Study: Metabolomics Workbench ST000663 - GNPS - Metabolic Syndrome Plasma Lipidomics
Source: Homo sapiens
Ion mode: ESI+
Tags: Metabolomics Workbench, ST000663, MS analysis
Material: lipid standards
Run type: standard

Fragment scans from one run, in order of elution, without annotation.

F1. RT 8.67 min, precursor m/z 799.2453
59.066 | 3% / 149.021 | 20% / 279.155 | 6% / 391.284 | 55% / 392.273 | 5% / 392.293 | 5% / 799.252 | 100%

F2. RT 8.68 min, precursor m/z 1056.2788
223.065 | 1% / 266.995 | 1% / 281.049 | 3% / 297.083 | 1% / 299.060 | 2% / 341.018 | 3% / 355.067 | 14% / 371.100 | 17% / 415.034 | 1% / 429.090 | 8% / 445.119 | 12% / 503.098 | 2% / 519.134 | 2% / 1056.274 | 100%

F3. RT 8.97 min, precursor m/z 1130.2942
266.999 | 1% / 281.053 | 2% / 299.061 | 1% / 341.018 | 4% / 355.070 | 13% / 359.026 | 1% / 371.102 | 17% / 429.089 | 8% / 445.120 | 12% / 503.106 | 2% / 519.137 | 2% / 1130.294 | 100%

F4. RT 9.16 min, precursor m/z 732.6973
88.113 | 14% / 732.697 | 100%

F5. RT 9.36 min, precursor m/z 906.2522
221.084 | 3% / 281.050 | 4% / 295.102 | 1% / 299.061 | 1% / 341.018 | 5% / 355.070 | 13% / 359.029 | 1% / 400.983 | 1% / 415.037 | 1% / 429.089 | 18% / 489.054 | 1% / 503.109 | 2% / 889.227 | 1% / 906.255 | 100%

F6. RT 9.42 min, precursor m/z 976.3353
88.113 | 45% / 852.097 | 2% / 852.219 | 3% / 911.483 | 5% / 914.120 | 7% / 940.899 | 3% / 976.341 | 100%

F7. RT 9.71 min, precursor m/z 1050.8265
88.112 | 100% / 937.576 | 11% / 983.768 | 59% / 985.715 | 59% / 1015.803 | 48% / 1015.839 | 71%

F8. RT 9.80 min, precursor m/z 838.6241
521.261 | 7% / 549.278 | 2% / 761.506 | 47% / 773.541 | 34% / 791.554 | 14% / 803.613 | 2% / 809.571 | 7% / 821.555 | 2% / 821.570 | 4% / 838.626 | 100%

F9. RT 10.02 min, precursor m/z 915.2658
207.030 | 6% / 223.063 | 11% / 266.996 | 7% / 281.052 | 19% / 297.078 | 9% / 341.016 | 23% / 355.069 | 60% / 369.118 | 5% / 371.098 | 50% / 429.085 | 28% / 445.102 | 6% / 445.124 | 23% / 503.119 | 6% / 915.261 | 100%

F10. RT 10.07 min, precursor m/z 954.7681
291.232 | 7% / 629.515 | 12% / 655.493 | 4% / 865.549 | 6% / 937.748 | 100%

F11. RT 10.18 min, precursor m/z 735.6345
59.063 | 12% / 610.259 | 2% / 735.637 | 100%

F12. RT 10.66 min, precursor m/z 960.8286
673.514 | 2% / 691.514 | 3% / 709.533 | 1% / 900.765 | 1% / 907.770 | 2% / 925.789 | 13% / 943.798 | 25% / 960.824 | 100%

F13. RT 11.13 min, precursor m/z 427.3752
102.128 | 6% / 185.118 | 30% / 262.984 | 100% / 344.979 | 52%

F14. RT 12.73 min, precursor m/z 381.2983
88.114 | 2% / 102.128 | 6% / 103.132 | 1% / 218.951 | 13% / 260.958 | 16% / 280.098 | 3% / 381.301 | 100%

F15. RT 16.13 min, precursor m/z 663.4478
439.200 | 3% / 495.267 | 22% / 551.322 | 28% / 576.416 | 8% / 607.388 | 20% / 663.447 | 100%

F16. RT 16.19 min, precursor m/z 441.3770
88.114 | 54% / 276.950 | 8% / 298.955 | 9% / 380.959 | 59% / 381.071 | 10% / 383.310 | 59% / 441.374 | 100%

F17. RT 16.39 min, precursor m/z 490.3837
83.090 | 3% / 88.114 | 9% / 100.112 | 59% / 360.028 | 7% / 371.245 | 83% / 490.385 | 100%

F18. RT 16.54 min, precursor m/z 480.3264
88.113 | 100% / 89.116 | 33% / 102.128 | 5% / 297.080 | 3% / 372.967 | 7% / 445.383 | 3% / 463.376 | 11% / 480.331 | 4%

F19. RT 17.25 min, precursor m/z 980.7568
291.231 | 9% / 655.490 | 10% / 963.724 | 100% / 980.749 | 31%

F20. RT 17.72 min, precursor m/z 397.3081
149.021 | 12% / 216.948 | 51% / 234.965 | 22% / 250.963 | 4% / 256.962 | 100% / 274.970 | 20% / 336.953 | 13% / 338.959 | 13%

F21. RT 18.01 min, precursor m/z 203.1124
82.998 | 58% / 101.009 | 100% / 111.007 | 5% / 119.020 | 14% / 143.018 | 36% / 143.056 | 42% / 161.030 | 17% / 161.068 | 26% / 203.112 | 8%

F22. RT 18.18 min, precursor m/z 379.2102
98.972 | 5% / 149.023 | 8% / 154.934 | 20% / 172.939 | 9% / 214.931 | 12% / 214.952 | 100% / 232.958 | 7% / 233.002 | 5% / 256.965 | 64% / 258.942 | 8% / 258.963 | 16% / 274.994 | 5% / 275.010 | 5% / 318.997 | 8%

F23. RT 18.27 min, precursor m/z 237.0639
54.994 | 20% / 98.976 | 100% / 116.970 | 17% / 157.048 | 12% / 158.997 | 58% / 159.035 | 12% / 177.003 | 17% / 177.041 | 5% / 177.048 | 13% / 195.039 | 16% / 195.047 | 5% / 219.017 | 6% / 219.050 | 14%

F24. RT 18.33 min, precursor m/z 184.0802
82.999 | 49% / 101.009 | 67% / 105.048 | 6% / 119.017 | 7% / 119.029 | 14% / 124.027 | 100% / 125.113 | 11% / 142.039 | 94% / 143.061 | 4% / 161.063 | 32%

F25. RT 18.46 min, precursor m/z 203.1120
82.998 | 51% / 99.958 | 5% / 101.010 | 100% / 101.945 | 6% / 102.971 | 5% / 111.006 | 6% / 119.020 | 21% / 143.019 | 31% / 143.055 | 50% / 160.049 | 4% / 161.025 | 11% / 161.064 | 31% / 186.121 | 6% / 203.113 | 20%

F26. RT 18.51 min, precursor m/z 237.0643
54.989 | 4% / 98.976 | 100% / 116.967 | 6% / 134.973 | 6% / 154.978 | 4% / 158.996 | 81% / 159.030 | 24% / 159.044 | 5% / 177.004 | 25% / 195.038 | 44% / 219.018 | 6% / 219.051 | 22%

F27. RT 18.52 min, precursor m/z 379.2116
98.980 | 10% / 149.026 | 13% / 172.943 | 15% / 196.940 | 11% / 198.960 | 18% / 214.954 | 100% / 232.968 | 30% / 256.963 | 29% / 257.001 | 7% / 258.947 | 26% / 274.978 | 6% / 275.005 | 17% / 319.001 | 8% / 337.015 | 6%
